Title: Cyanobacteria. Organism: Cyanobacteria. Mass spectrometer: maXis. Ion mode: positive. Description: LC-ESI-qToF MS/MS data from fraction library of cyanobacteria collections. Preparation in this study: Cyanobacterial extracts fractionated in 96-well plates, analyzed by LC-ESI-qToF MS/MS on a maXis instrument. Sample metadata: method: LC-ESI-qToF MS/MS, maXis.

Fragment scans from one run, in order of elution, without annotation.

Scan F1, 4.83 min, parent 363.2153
m/z,norm. int. [%]
156.9880,3
173.1462,3
180.1370,3
205.1216,5
206.1320,5
207.0986,56
208.1018,7
211.0631,8
238.0592,3
245.1489,5
246.1578,18
247.1337,4
247.1617,8
263.1540,3
277.0826,3
287.1630,10
293.1692,3
295.0986,3
295.1292,3
315.1937,20
316.1971,6
317.2089,10
323.1325,3
333.2013,28
347.1335,4
347.2943,4
361.2320,4
363.2144,100

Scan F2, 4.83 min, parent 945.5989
m/z,norm. int. [%]
211.0638,27
223.0609,22
229.0758,20
251.0959,8
261.1154,24
273.1158,8
279.1262,28
291.1264,35
297.1348,11
307.1210,10
307.1584,20
309.1369,18
313.1417,9
325.1693,11
331.1579,100
332.1623,27
347.1524,10
349.1673,60
350.1719,17
355.1849,8
367.1776,8
433.2297,10
491.2651,10
503.2671,14
599.3535,9
635.3786,33
636.3806,15
659.3802,21

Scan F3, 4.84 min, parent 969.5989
m/z,norm. int. [%]
211.0647,23
223.0986,10
229.0757,11
251.0946,12
261.1169,19
279.1244,31
291.1270,50
292.1274,12
297.1361,19
307.1165,10
309.1359,14
315.1603,11
329.1440,8
331.1569,100
332.1596,17
333.1715,11
347.1546,10
349.1676,90
350.1698,17
355.1866,12
367.1812,11
503.2659,12
571.3280,10
641.3750,11
659.3787,23
660.3837,13
665.3944,8
687.3820,10

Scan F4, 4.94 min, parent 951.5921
m/z,norm. int. [%]
211.0644,14
223.0621,15
228.1070,12
229.0825,41
230.0831,11
257.1124,13
291.1258,28
313.1754,16
315.1845,13
331.1592,80
332.1617,24
337.1749,41
338.1761,18
349.1678,76
350.1712,15
355.1853,100
356.1914,32
463.2084,12
503.2622,23
515.2996,12
543.2981,19
583.3307,20
623.3591,26
641.3766,66
642.3797,32
643.3698,19
665.3922,26
666.3980,14

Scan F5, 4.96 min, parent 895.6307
m/z,norm. int. [%]
117.0673,14
131.0845,17
143.0877,14
147.1184,40
149.0956,23
151.1117,24
159.1170,12
175.1487,18
185.1337,12
201.1627,12
221.1518,14
235.1696,27
257.1898,17
275.2014,100
276.2056,29
277.2134,32
278.2220,13
287.2152,13
291.2024,14
293.2133,66
294.2131,16
330.2728,13
469.3281,13
479.2520,12
527.3658,25
569.4247,20
585.4153,19
895.6244,41

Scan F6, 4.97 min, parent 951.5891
m/z,norm. int. [%]
211.0621,11
223.0642,13
229.0810,25
251.0957,18
258.1147,11
269.1028,11
309.1430,15
313.1776,11
331.1580,75
332.1589,24
333.1685,11
337.1740,41
349.1666,42
350.1712,12
355.1859,100
356.1890,13
367.1826,12
503.2651,20
515.2952,9
543.2913,20
583.3261,9
623.3621,30
641.3823,61
642.3839,25
643.3767,12
647.3827,9
665.3974,23
666.4033,14

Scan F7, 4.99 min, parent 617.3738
m/z,norm. int. [%]
133.0612,3
195.0984,2
206.1285,6
207.0992,64
208.1025,7
211.0615,2
217.1163,2
223.1279,3
229.0755,4
247.1307,24
248.1331,3
251.0933,2
275.1967,3
286.1571,2
287.1620,12
288.1681,2
291.1925,2
293.2170,2
307.1530,2
309.2029,51
310.2051,14
315.1928,20
316.1971,7
331.1574,7
332.1883,2
333.2038,100
334.2057,21
349.1685,5

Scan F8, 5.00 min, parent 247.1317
m/z,norm. int. [%]
95.0837,5
102.0659,5
117.0693,5
131.0472,5
135.0323,6
137.0588,5
138.1047,5
145.0990,8
149.1339,5
157.0727,6
170.0930,5
175.0860,9
175.1106,5
177.0861,5
184.0877,5
193.1080,6
202.1885,5
205.1623,5
211.0665,11
212.0726,5
212.1219,5
214.0976,5
217.0167,5
229.0759,9
229.1618,5
245.1081,9
245.1549,5
247.1300,100

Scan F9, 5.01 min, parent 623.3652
m/z,norm. int. [%]
193.1233,6
206.1328,5
207.0987,21
208.1061,15
221.1526,6
237.0836,7
245.1930,5
247.1305,17
248.1335,10
271.0170,5
286.1635,5
287.1594,8
309.2033,18
310.2034,27
311.2075,5
313.1748,8
315.1919,100
316.1972,22
317.2077,7
331.1595,15
333.2015,41
334.2062,42
335.2089,9
336.2509,20
337.2481,5
341.2002,6
349.1628,10
498.4202,5

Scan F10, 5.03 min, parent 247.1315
m/z,norm. int. [%]
118.0339,5
119.0871,8
140.1470,5
145.0547,5
166.9642,5
174.0902,5
175.0606,6
180.0648,6
181.0677,6
182.0761,6
191.0022,5
193.0652,6
193.0956,7
195.0711,5
196.0411,5
196.0812,5
203.0128,5
203.1093,8
208.8562,7
211.0662,13
213.1668,10
218.1264,6
225.1245,5
229.0805,6
241.0255,5
245.1027,20
245.1899,5
247.1312,100

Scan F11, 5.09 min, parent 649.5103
m/z,norm. int. [%]
56.9115,4
107.8605,4
177.1208,4
200.2210,5
201.1345,4
247.1293,4
266.1412,4
280.1025,5
285.0271,3
291.1242,4
313.2173,4
315.1857,4
318.2505,6
319.2516,6
325.1317,4
333.2071,7
335.2210,4
336.2511,100
336.3038,5
337.2527,25
338.1793,3
338.2596,4
341.2138,13
357.2193,5
460.0101,3
487.2120,4
495.2711,4
572.1077,4

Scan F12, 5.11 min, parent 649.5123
m/z,norm. int. [%]
191.1234,6
210.8371,7
235.1328,7
237.2095,7
251.1029,6
267.1421,7
291.1887,7
297.1761,6
315.1898,11
317.1994,10
331.1849,6
333.4089,6
334.2452,5
336.2487,100
337.1003,12
337.1734,12
337.2538,23
338.1828,7
339.1644,5
351.2111,7
355.1758,6
385.2456,6
436.2499,6
523.6636,6
529.2622,6
531.6550,6
537.2360,6
613.3726,6

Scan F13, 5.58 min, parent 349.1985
m/z,norm. int. [%]
145.1052,2
151.0942,2
152.1166,2
186.9670,2
207.1229,2
217.0200,2
221.1057,1
235.1283,5
236.1381,2
237.1270,2
238.0565,2
239.1006,3
243.0478,2
248.9663,2
251.1694,1
262.1531,1
264.8961,2
265.1913,1
277.0764,2
293.0701,2
303.2420,2
309.9398,1
310.1815,2
319.6680,2
324.1243,2
333.2457,2
347.2199,4
349.1990,100

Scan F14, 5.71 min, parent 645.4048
m/z,norm. int. [%]
99.9358,3
163.1062,3
165.0232,3
175.1098,5
195.0975,3
205.1197,5
207.0981,32
208.1059,4
211.0614,3
217.1253,4
219.1336,3
226.0932,3
233.0802,3
247.1289,33
248.1326,6
264.1284,5
289.1762,8
293.1447,3
317.2078,18
318.2160,9
333.1727,7
334.1747,4
335.2188,100
336.2212,25
337.2200,6
337.2683,3
351.1831,6
441.8922,3

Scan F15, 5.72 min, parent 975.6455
m/z,norm. int. [%]
211.0630,21
223.0656,17
229.0738,24
249.1136,12
251.0976,20
269.1083,19
270.1071,12
331.1537,15
333.1721,100
334.1760,36
335.1839,13
351.1821,63
352.1920,23
353.1544,15
357.1942,24
368.1775,14
369.1959,21
395.1745,14
505.2886,24
517.3021,13
545.3137,28
546.3143,13
627.3908,27
628.3937,17
645.4033,15
663.4037,21
664.4536,13
669.4224,14

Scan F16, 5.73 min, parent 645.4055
m/z,norm. int. [%]
94.1256,2
113.0581,2
150.0152,2
169.0591,2
175.0739,2
207.0996,24
208.1018,9
225.0813,2
247.1318,17
248.1354,3
251.1016,3
255.0861,2
264.1313,3
289.1788,2
317.2078,10
318.2167,5
323.0930,2
333.1736,9
334.1762,3
335.2196,100
335.3177,3
336.1693,4
336.2247,24
337.2211,2
349.1654,2
351.1867,6
366.2090,3
645.4138,3

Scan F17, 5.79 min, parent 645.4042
m/z,norm. int. [%]
171.1044,7
177.0598,8
195.0672,8
195.1042,22
202.1264,7
207.1005,42
208.0984,22
221.1144,7
225.0471,7
225.0770,7
229.0838,18
233.1138,7
241.0659,8
247.1355,10
301.1521,8
317.2112,19
318.1963,12
319.1876,13
319.2307,7
333.1765,15
334.1689,11
335.2191,100
336.2194,23
348.1519,9
348.1965,7
353.1932,8
409.2550,8
507.2797,8

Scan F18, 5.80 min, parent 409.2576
m/z,norm. int. [%]
125.0206,2
149.1000,1
193.0810,1
207.1020,1
211.0959,18
212.0965,2
213.0961,1
221.1480,1
233.0977,1
252.8373,1
268.0407,1
287.9543,1
299.0523,1
305.1797,1
307.1916,1
323.1828,2
324.1878,1
333.1727,1
335.2098,1
339.2377,1
342.1324,1
361.8496,1
379.6797,1
391.2443,4
392.2468,1
393.0624,1
407.3934,1
409.2571,100

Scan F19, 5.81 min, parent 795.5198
m/z,norm. int. [%]
125.0183,4
211.0934,20
212.0952,3
221.1542,3
225.1038,3
252.1163,3
318.1181,4
323.1826,8
324.1741,3
361.2327,3
375.0750,3
388.2633,3
389.1069,3
390.1558,3
391.2436,10
393.2529,3
409.2546,100
410.2563,29
411.2533,6
417.1465,3
523.7501,3
556.9310,3
601.2533,3
637.0444,3
677.3620,3
707.2246,3
766.7040,4
793.0199,5

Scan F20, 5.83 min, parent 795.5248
m/z,norm. int. [%]
193.0795,5
194.0900,4
201.1345,3
204.0267,4
211.0931,28
211.1597,4
212.0959,5
268.1646,3
305.1679,3
323.1852,6
324.1818,4
351.2150,3
376.1591,3
391.1906,3
391.2451,7
392.2462,5
392.2817,3
393.2441,3
408.9318,3
409.2551,100
410.2584,26
411.2627,5
412.2545,3
561.2702,4
717.9408,3
740.9029,3
754.3660,3
755.5144,3

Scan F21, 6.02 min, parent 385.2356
m/z,norm. int. [%]
107.0827,6
141.0085,7
177.0864,7
200.1535,7
217.1255,11
223.1315,6
241.1093,6
257.1177,11
268.1125,6
272.8941,7
275.1978,7
276.1528,7
283.2625,7
289.0735,10
295.1554,14
299.1523,11
309.9158,6
312.1580,7
317.2155,9
325.2120,7
331.2104,11
365.1908,10
366.3309,6
375.1176,6
382.2982,7
383.1529,7
383.2771,9
385.2378,100

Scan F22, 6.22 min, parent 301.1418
m/z,norm. int. [%]
95.0818,2
131.0854,3
133.1042,2
135.1156,2
143.0863,2
145.1007,2
146.0560,2
147.1128,3
159.0822,4
169.1014,2
171.1161,4
173.0938,3
175.1133,4
177.0915,2
190.0189,2
213.1320,2
229.1559,3
239.1775,3
251.1028,2
257.1959,3
260.1265,2
267.2169,3
275.7591,3
285.1781,2
285.2200,3
286.2512,2
299.1915,2
301.1405,100

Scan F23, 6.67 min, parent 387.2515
m/z,norm. int. [%]
149.0198,8
175.0712,8
176.1077,7
181.1027,8
257.1164,12
258.1475,9
272.0536,7
273.0295,7
273.1448,7
279.9892,7
286.1504,7
290.8627,7
291.2159,9
292.9029,8
302.8710,13
304.3761,7
309.2041,7
311.8485,7
319.0488,7
325.4044,12
342.9686,7
344.0937,8
384.2618,7
384.4421,10
385.1761,13
385.2347,9
385.2927,35
387.2499,100

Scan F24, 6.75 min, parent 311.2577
m/z,norm. int. [%]
121.1025,6
131.0860,6
161.9366,6
167.1393,6
174.9396,8
200.0943,8
207.0999,6
211.1088,6
212.8910,6
214.9869,7
220.0798,6
226.9530,6
230.9533,6
232.9588,7
235.0443,10
244.8941,6
245.0437,7
248.9723,6
258.8552,7
267.2365,10
271.9847,6
290.0894,8
293.2266,6
295.1929,8
309.0082,6
309.1334,15
309.2337,12
311.2563,100

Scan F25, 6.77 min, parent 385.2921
m/z,norm. int. [%]
128.9552,5
176.0497,5
185.0885,5
198.9586,5
205.0885,5
217.0816,5
217.1161,7
218.1150,5
219.0419,6
221.1086,5
227.0371,5
258.1530,5
261.1357,5
281.0561,5
284.7853,5
290.1506,5
292.9031,5
299.1618,9
305.1163,5
324.3321,6
354.9698,5
360.2540,6
365.1587,6
380.2464,5
382.3217,5
383.3029,9
383.7005,6
385.2936,100

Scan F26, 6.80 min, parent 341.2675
m/z,norm. int. [%]
111.1154,7
132.9039,9
133.0600,10
143.0888,12
162.9741,7
208.8565,10
231.0823,7
235.1267,8
248.1252,9
262.9366,7
263.1238,8
263.2368,10
264.2355,8
271.1701,10
295.1896,10
302.0404,7
304.1089,9
304.2998,9
305.1127,8
305.2448,8
307.0661,10
321.3139,8
325.2107,8
339.1905,6
339.2745,10
341.2664,100

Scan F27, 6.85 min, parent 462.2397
m/z,norm. int. [%]
133.1082,10
134.0720,7
174.0431,11
177.1001,11
208.9974,9
216.9964,7
226.9590,12
228.0938,9
250.1797,12
254.2032,10
255.1242,9
290.8900,7
300.7205,8
346.0754,7
363.1705,9
367.2227,8
372.2704,10
376.2516,8
378.1457,7
384.6677,10
385.6989,7
385.8788,7
397.1451,7
428.8037,8
456.2061,10
459.3358,7
460.2961,9
462.2379,100

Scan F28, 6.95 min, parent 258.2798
m/z,norm. int. [%]
96.0079,7
111.1196,6
121.0697,6
133.0485,6
137.0963,6
138.1265,5
141.0463,10
151.1118,7
158.1924,8
178.9372,6
187.1438,7
192.9383,6
194.8922,7
207.1739,7
237.1299,7
239.1324,6
249.0761,8
256.2610,17
256.2955,7
258.2791,100

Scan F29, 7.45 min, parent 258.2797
m/z,norm. int. [%]
61.8849,6
76.0460,10
97.1090,6
117.8590,9
130.1263,8
136.0590,7
140.9188,7
157.1030,8
163.1419,13
166.0861,6
183.0311,6
184.9775,7
189.0902,6
196.9118,7
198.9362,6
201.0895,8
201.1205,9
215.0542,6
218.1268,7
219.0949,6
224.1972,8
256.1682,6
256.2626,15
256.2969,11
258.2786,100

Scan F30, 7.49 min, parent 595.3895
m/z,norm. int. [%]
141.1267,7
195.0644,7
226.9620,6
301.1900,6
302.2098,7
305.1753,6
317.1786,100
317.2314,6
318.1820,28
319.1680,7
323.1967,6
335.1869,16
336.1931,11
411.1200,6
437.2732,7
459.1587,11
515.1308,8
528.9510,6
593.3735,6
593.4317,4
595.3865,22

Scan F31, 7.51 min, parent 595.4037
m/z,norm. int. [%]
133.0325,8
147.0826,5
156.1813,8
176.1606,7
232.1334,7
249.1169,5
292.1881,5
299.1955,6
301.1973,6
317.1791,100
318.1822,24
319.1955,4
321.1712,7
323.1876,13
335.1870,30
335.2252,3
336.1866,14
337.1972,5
338.2452,5
410.0555,9
412.9300,5
511.2547,6
527.7434,5
551.2112,9
577.4829,5
592.5934,7
593.3640,7

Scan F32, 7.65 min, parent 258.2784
m/z,norm. int. [%]
101.9495,5
102.0922,6
116.0960,6
123.9378,8
169.9765,6
182.0414,5
187.0594,5
188.1362,6
189.1312,5
190.9117,6
201.1232,7
207.8826,5
217.0815,5
219.0972,6
240.2724,6
243.7214,7
253.9589,7
256.2634,71
258.2787,100

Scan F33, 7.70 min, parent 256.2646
m/z,norm. int. [%]
64.8907,5
89.0708,7
107.0848,5
112.1164,8
113.0582,5
161.1298,6
163.1166,6
170.0090,5
179.9638,5
181.1672,5
183.1765,5
189.0137,6
189.0958,6
191.0384,7
206.9197,5
212.9755,6
215.1331,5
237.9000,7
241.0600,5
254.0702,6
256.2626,100

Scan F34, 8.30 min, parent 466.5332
m/z,norm. int. [%]
156.0968,10
204.1549,11
219.1068,12
226.9473,7
246.0326,7
262.9207,8
279.1676,9
288.9214,15
327.9286,7
329.1205,7
330.9267,7
337.7772,8
352.1484,10
387.1830,9
388.0129,8
391.1437,7
402.7856,9
414.7523,10
418.8113,11
445.2799,10
445.7882,9
463.2633,9
463.2976,22
463.7847,9
464.2205,9
464.3115,9
464.7653,8
466.5345,100

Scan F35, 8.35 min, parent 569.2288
m/z,norm. int. [%]
135.0533,7
149.0904,7
158.9641,9
188.9205,6
226.9518,13
232.8951,6
288.9212,7
294.9469,6
301.2178,7
362.9232,15
362.9572,8
381.0346,9
419.2755,7
430.9081,10
437.2984,7
459.7627,7
467.1708,6
519.1467,7
520.3127,8
527.0975,6
539.6979,9
543.8671,7
553.4236,7
561.4353,7
565.3420,9
566.3288,8
567.3587,6
569.2283,100

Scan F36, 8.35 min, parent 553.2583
m/z,norm. int. [%]
288.9178,6
313.3371,6
420.2251,8
430.9001,6
439.0231,6
447.2640,6
472.1654,6
510.2607,7
517.4702,8
518.9925,8
551.3576,15
553.2545,100

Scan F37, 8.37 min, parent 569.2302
m/z,norm. int. [%]
194.9339,6
226.9536,19
227.9533,6
242.9236,6
270.9323,7
288.9109,7
291.8719,6
294.9366,7
311.0549,6
326.2309,5
333.1511,7
333.2129,6
340.0632,7
362.9265,27
364.9267,6
386.0549,7
413.3831,6
430.9120,6
430.9745,6
431.0902,5
437.8563,6
441.2528,6
457.3250,6
477.2041,7
527.9950,7
547.7450,6
567.3182,6
569.2285,100

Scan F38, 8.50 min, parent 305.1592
m/z,norm. int. [%]
124.0507,9
153.1664,9
157.0554,6
184.8664,7
220.9339,6
223.9467,6
233.1897,6
243.2245,9
244.1254,8
246.8977,7
247.9465,6
259.2479,7
263.1979,8
264.1675,7
281.8839,6
284.1976,9
284.9128,6
287.2455,8
289.2459,6
290.1877,6
303.1070,22
303.1920,7
303.2360,7
305.1576,100

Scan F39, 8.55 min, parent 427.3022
m/z,norm. int. [%]
121.1026,9
152.9424,10
220.9310,9
221.1411,16
226.9201,12
226.9520,26
234.1755,13
272.8553,8
288.9235,27
292.9541,10
309.0643,11
309.8520,10
319.8279,8
325.2717,10
335.0500,9
339.8613,9
362.8878,9
367.2228,11
368.2342,10
370.6863,11
380.6578,9
384.8591,10
392.1043,9
395.0894,9
395.2160,12
425.2258,10
425.2812,10
427.3003,100

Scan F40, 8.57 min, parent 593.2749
m/z,norm. int. [%]
158.9721,3
288.9518,3
290.9207,3
311.2552,2
373.1622,2
413.2619,2
429.0968,3
452.2278,3
459.8696,3
460.2276,4
475.8575,2
476.8913,3
492.2481,3
504.2142,3
507.2308,2
520.0497,2
533.2559,15
534.2614,11
549.2181,2
549.8951,3
556.8315,3
562.3755,3
563.2762,3
564.2324,5
578.2371,3
591.2540,3
591.3768,4
593.2744,100

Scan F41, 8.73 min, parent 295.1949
m/z,norm. int. [%]
97.0698,10
103.0699,11
111.1155,10
118.9506,8
141.0937,12
158.9641,9
159.1452,10
160.1344,30
161.1399,9
191.1759,8
226.9563,12
235.1269,9
239.2327,7
257.2481,100
258.2443,6
277.2090,8
285.2289,9
293.1621,10
293.2383,20
295.1939,14

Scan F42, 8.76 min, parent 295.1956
m/z,norm. int. [%]
103.0760,9
107.0827,7
125.0949,8
137.9900,7
143.1293,8
149.1414,10
154.9823,7
160.1335,8
161.1424,10
165.1615,6
187.1739,7
198.1062,6
203.1181,7
207.0972,6
211.1003,7
221.2300,7
233.2081,7
235.1116,6
237.2228,5
238.1732,7
239.2383,25
257.2479,100
258.2508,6
275.2010,8
275.2623,5
293.1552,6
293.2433,10
295.1927,28

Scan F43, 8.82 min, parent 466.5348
m/z,norm. int. [%]
125.1482,5
195.0949,4
200.9538,4
242.2756,4
257.2776,4
262.9171,3
291.0766,5
326.2055,4
327.9404,5
329.9112,5
343.1971,5
375.8517,4
383.1663,5
424.1346,4
426.2070,5
429.2282,6
461.2700,4
463.2758,4
463.7742,13
464.3075,3
464.3551,3
464.5278,4
466.5357,100

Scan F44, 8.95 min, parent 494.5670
m/z,norm. int. [%]
140.0693,7
158.9642,5
214.9081,5
220.9381,6
221.9383,7
226.9491,23
283.1728,4
283.2856,7
288.9187,17
309.3159,6
336.0340,5
362.2092,5
371.0846,8
379.1174,6
407.2107,8
413.2451,6
424.8995,11
429.0178,5
431.9455,6
437.2355,6
450.8062,7
472.3293,6
479.4801,5
491.3366,8
492.2831,5
492.5500,5
492.8421,7
494.5659,100

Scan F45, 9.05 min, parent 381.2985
m/z,norm. int. [%]
107.9638,5
109.1016,7
148.1295,5
158.9674,6
226.9470,8
253.1602,5
296.1922,5
301.1313,7
301.2141,6
313.2146,9
322.1527,5
323.2002,6
338.3402,6
338.8676,6
340.1548,6
341.0399,5
348.0219,7
365.3372,6
366.2736,6
379.1951,5
379.2405,4
381.2975,100

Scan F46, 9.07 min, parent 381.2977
m/z,norm. int. [%]
106.9488,7
109.1018,12
133.0853,7
153.0163,9
165.0898,6
184.8869,7
185.1264,8
211.1697,10
213.1613,8
220.9163,9
233.1564,12
239.2371,7
243.0644,11
245.0126,7
252.8723,7
254.2540,10
255.2070,9
293.1858,7
325.0672,7
327.1014,8
331.2358,9
335.1666,7
339.1976,8
340.2100,8
356.2796,9
365.3358,7
379.2806,7
381.2979,100

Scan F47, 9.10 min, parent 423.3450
m/z,norm. int. [%]
157.0830,5
157.1229,5
216.9202,7
220.9370,5
226.9474,6
236.7593,6
279.9061,5
288.0119,7
288.9214,28
289.9234,5
295.1896,10
357.1446,6
358.1410,6
360.1972,5
367.2305,8
375.2988,5
376.1823,7
376.2093,6
385.2614,5
408.3847,6
420.3357,5
421.2292,11
421.2869,7
421.7323,5
423.3435,100

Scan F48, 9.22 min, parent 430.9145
m/z,norm. int. [%]
141.1646,9
154.0793,7
155.0318,8
158.9619,8
188.0817,7
207.0170,7
226.9537,100
254.1430,7
275.8619,9
293.2029,8
294.9299,7
296.9911,7
311.3045,14
362.1907,9
362.9260,7
369.2356,7
386.8436,8
428.3172,7
428.4497,9
428.7346,8
429.1722,5
429.2414,6
429.2850,8
429.3224,22

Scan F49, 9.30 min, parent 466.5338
m/z,norm. int. [%]
128.9506,4
135.0556,5
207.0398,5
212.2295,4
242.2863,4
261.1549,5
265.8134,4
284.8121,4
287.1478,5
303.1482,5
327.9494,4
330.9315,4
362.3155,5
366.8758,7
385.2339,12
386.2307,5
400.9061,5
421.1520,4
425.0370,4
426.3017,4
438.7770,4
441.7586,4
443.1569,4
463.2762,4
463.7843,5
464.2751,5
464.2924,4
466.5342,100

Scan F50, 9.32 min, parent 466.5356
m/z,norm. int. [%]
141.1337,5
181.0491,4
188.1060,6
220.9515,5
226.9550,5
228.2256,5
228.9511,4
235.2425,5
243.1250,5
294.9431,4
315.8643,4
328.1889,5
335.2756,5
353.2653,5
387.2559,4
397.8233,5
399.8345,5
420.8944,4
423.9992,5
425.8782,5
447.2003,5
463.2382,5
463.2779,7
463.7794,10
464.2784,5
464.7858,6
464.9231,5
466.5346,100

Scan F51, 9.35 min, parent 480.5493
m/z,norm. int. [%]
95.0838,7
132.9933,9
157.0853,5
173.0781,6
175.1107,6
177.1153,8
217.0960,6
275.2108,6
295.0423,7
306.8915,6
312.1739,10
317.1709,7
320.8607,6
322.8638,5
371.2534,5
383.3259,5
392.7861,5
405.2932,6
413.1764,5
413.2896,7
416.8538,6
441.8294,5
463.4139,6
477.2744,5
477.7863,7
478.0073,6
478.2868,5
480.5506,100
